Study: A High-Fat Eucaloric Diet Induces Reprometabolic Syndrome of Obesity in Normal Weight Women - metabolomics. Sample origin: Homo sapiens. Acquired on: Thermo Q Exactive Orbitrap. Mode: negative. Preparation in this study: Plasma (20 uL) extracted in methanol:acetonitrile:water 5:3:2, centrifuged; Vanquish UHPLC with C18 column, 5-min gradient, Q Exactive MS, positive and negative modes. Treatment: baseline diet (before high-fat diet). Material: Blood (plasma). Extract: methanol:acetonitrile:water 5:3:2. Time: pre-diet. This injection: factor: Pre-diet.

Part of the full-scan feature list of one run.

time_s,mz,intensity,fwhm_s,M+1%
236,201.025,9.2e5,16,-
236,187.009,7.2e5,17,-
236,83.024,4.4e6,5,-
239,172.993,5.3e5,17,-
239,83.024,4.8e6,2,-
240,96.959,2.1e6,8,-
240,89.023,1.9e6,9,3
241,195.905,4.4e5,26,-
242,134.893,2.9e6,14,-
242,194.905,2.6e6,28,-
242,96.959,1.9e6,9,-
242,91.029,1.5e6,2,-
242,136.891,8.7e5,14,-
242,174.954,4.7e5,26,-
242,216.854,1.7e6,13,-
244,83.024,5.2e6,6,-
245,294.831,1.2e6,11,-
247,106.040,5.3e6,5,-
247,94.979,4.2e6,6,-
247,96.968,1.1e6,20,-
247,83.024,5.3e6,4,-
247,109.039,2.0e6,18,-
247,82.028,8.4e5,32,-
247,148.051,6.0e5,30,-
248,94.979,4.4e6,7,-
250,159.893,6.2e5,27,-
251,122.035,7.4e5,30,-
251,136.050,7.1e5,30,7
251,83.024,5.3e6,3,-
252,117.927,1.9e6,6,-
254,83.024,6.2e6,4,-
254,94.979,4.1e6,3,-
254,160.892,6.4e5,27,-
254,116.927,1.6e7,6,0
254,97.039,1.4e6,35,5
254,162.893,1.0e6,27,-
254,107.024,6.4e5,18,5
254,156.894,6.3e5,26,-
254,113.034,6.3e5,39,-
254,95.024,5.8e5,27,-
257,83.024,4.7e6,10,-
257,222.976,5.1e5,31,-
264,94.979,3.6e6,5,-
266,83.024,3.7e6,8,-
266,94.979,3.0e6,1,-
267,94.979,2.3e6,2,-
268,116.927,1.0e7,6,-
271,94.979,3.5e6,9,-
274,116.927,8.1e6,3,-
278,94.979,3.0e6,2,-
280,116.927,8.5e6,10,-
280,94.979,3.9e6,3,-
280,117.927,1.0e6,13,-
281,103.014,6.9e5,37,-
281,94.979,3.0e6,3,-
281,83.024,3.0e6,7,-
286,94.979,2.9e6,2,-
286,83.024,2.5e6,3,-
289,116.927,8.1e6,9,0
293,94.979,2.6e6,2,-
295,94.979,3.3e6,2,-
295,141.016,4.8e5,21,-
